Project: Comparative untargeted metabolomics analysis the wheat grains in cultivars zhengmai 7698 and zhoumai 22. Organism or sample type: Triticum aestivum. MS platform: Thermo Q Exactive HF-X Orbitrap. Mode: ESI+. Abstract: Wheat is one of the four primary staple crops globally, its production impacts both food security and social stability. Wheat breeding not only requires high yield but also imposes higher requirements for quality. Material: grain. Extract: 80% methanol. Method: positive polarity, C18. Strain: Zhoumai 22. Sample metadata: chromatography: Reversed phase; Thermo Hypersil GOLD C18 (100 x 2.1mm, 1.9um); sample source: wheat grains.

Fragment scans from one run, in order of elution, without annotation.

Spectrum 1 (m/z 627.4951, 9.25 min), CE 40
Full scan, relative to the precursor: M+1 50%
mz_values = [86.0969, 104.1072, 130.0349, 146.9816, 203.0081, 204.0123, 206.0555, 222.1339, 236.1508, 240.1454, 262.0825, 263.0853, 300.2181, 300.9720, 302.2345, 316.2122, 318.2281, 320.2435, 321.2450, 338.2532, 348.2384, 349.2416, 352.2706, 366.2490, 380.2655, 523.1746, 524.1785, 525.1759];
intensity_values = [10, 3, 3, 3, 26, 5, 3, 4, 3, 4, 16, 6, 5, 8, 10, 4, 23, 100, 9, 13, 98, 9, 3, 24, 6, 6, 31, 4];

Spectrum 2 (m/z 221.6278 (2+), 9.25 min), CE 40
mz_values = [55.0551, 57.0707, 58.0659, 67.0549, 69.0706, 79.0549, 81.0705, 82.0738, 83.0860, 90.9772, 91.0548, 93.0703, 95.0860, 96.0894, 105.0702, 107.0859, 109.1015, 119.0856, 121.1015, 123.1170, 133.1014, 135.1169, 137.1325, 147.1169, 151.1481, 161.1322, 203.1796, 213.9735];
intensity_values = [8, 5, 28, 40, 10, 9, 80, 5, 8, 24, 4, 11, 100, 6, 6, 10, 55, 6, 16, 24, 6, 8, 11, 8, 5, 5, 17, 12];

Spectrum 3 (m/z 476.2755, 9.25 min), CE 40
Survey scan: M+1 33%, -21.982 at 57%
mz_values = [52.9195, 57.0692, 71.0837, 71.0888, 81.0732, 85.1044, 95.0890, 104.1107, 109.1047, 120.9587, 120.9697, 131.0056, 146.0016, 149.0163, 164.0129, 176.9971, 195.0077, 300.9750, 313.2737, 319.1968, 336.7471, 337.2064, 337.2514, 353.2663, 415.2215, 433.2321, 434.2368, 476.2731];
intensity_values = [3, 5, 3, 3, 3, 2, 4, 2, 2, 3, 10, 4, 3, 5, 3, 3, 10, 4, 32, 3, 17, 2, 5, 4, 25, 100, 6, 65];

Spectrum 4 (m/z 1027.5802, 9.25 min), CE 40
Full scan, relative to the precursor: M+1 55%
mz_values = [106.0835, 247.1309, 300.9610, 347.0946, 363.0903, 607.4835, 627.2568, 669.5295, 697.3430, 711.5397, 787.3766, 826.4621, 851.4102, 921.4799, 939.4940, 1027.5771];
intensity_values = [12, 18, 80, 15, 16, 17, 25, 14, 20, 23, 22, 21, 27, 32, 100, 52];

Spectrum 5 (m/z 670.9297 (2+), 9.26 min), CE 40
mz_values = [95.0859, 104.1073, 109.1009, 124.9997, 136.9309, 162.9467, 163.0154, 180.9577, 184.0734, 198.9679, 221.6618, 300.9472, 319.1925, 337.2065, 473.1955, 502.3302, 503.3290, 504.3380, 530.3065, 530.8079, 531.3137, 618.8682, 670.9304, 682.2753, 838.5240, 1236.7484, 1237.7621, 1238.7692];
intensity_values = [6, 100, 4, 12, 4, 4, 8, 8, 10, 7, 5, 7, 16, 13, 5, 35, 8, 7, 10, 6, 6, 4, 26, 4, 6, 5, 4, 6];

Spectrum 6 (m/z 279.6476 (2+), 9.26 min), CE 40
mz_values = [55.0550, 57.0707, 67.0550, 69.0706, 81.0705, 83.0861, 93.0705, 95.0860, 97.1016, 100.0763, 107.0858, 109.1015, 114.0915, 119.0857, 121.1015, 123.1171, 128.1075, 133.1011, 135.1168, 137.1325, 147.1168, 149.1326, 161.1325, 165.1637, 213.3801, 245.2264, 263.2371, 279.6465];
intensity_values = [51, 25, 40, 84, 79, 67, 22, 92, 44, 17, 22, 64, 20, 15, 22, 30, 17, 25, 27, 17, 21, 26, 16, 15, 67, 68, 100, 18];

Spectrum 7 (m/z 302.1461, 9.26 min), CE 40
mz_values = [213.9759];
intensity_values = [100];

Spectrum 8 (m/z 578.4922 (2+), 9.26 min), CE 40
mz_values = [155.0106, 159.6089, 160.1107, 168.6142, 169.1158, 175.6222, 177.6197, 299.2369, 299.7388, 337.2740, 438.8651, 439.3668];
intensity_values = [2, 45, 5, 60, 7, 7, 3, 100, 27, 2, 25, 10];

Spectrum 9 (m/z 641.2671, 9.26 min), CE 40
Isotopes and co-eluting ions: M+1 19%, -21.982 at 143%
mz_values = [124.9378, 142.9484, 286.9904, 461.2039, 462.2076, 641.2667];
intensity_values = [9, 2, 62, 100, 8, 33];

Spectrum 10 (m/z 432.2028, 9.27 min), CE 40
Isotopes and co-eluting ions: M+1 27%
mz_values = [90.9771, 120.9665, 226.9516, 302.2454, 303.2487, 313.2733];
intensity_values = [3, 2, 2, 100, 9, 5];

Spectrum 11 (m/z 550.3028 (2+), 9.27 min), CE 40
mz_values = [86.0969, 104.1073, 105.1107, 125.0000, 146.9820, 149.5488, 180.9574, 198.9684, 203.0081, 262.0812, 271.6575, 300.9630, 319.1943, 320.1991, 337.2050, 338.2092, 411.2874, 502.3291, 503.3316, 550.2968, 557.1351, 558.2844, 601.1619, 660.2345, 893.4016, 894.4051, 996.5023];
intensity_values = [15, 100, 3, 2, 2, 3, 4, 2, 13, 7, 4, 2, 23, 3, 16, 2, 6, 14, 2, 3, 3, 2, 5, 2, 21, 8, 4];

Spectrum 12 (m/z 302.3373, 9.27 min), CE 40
mz_values = [213.5400];
intensity_values = [100];
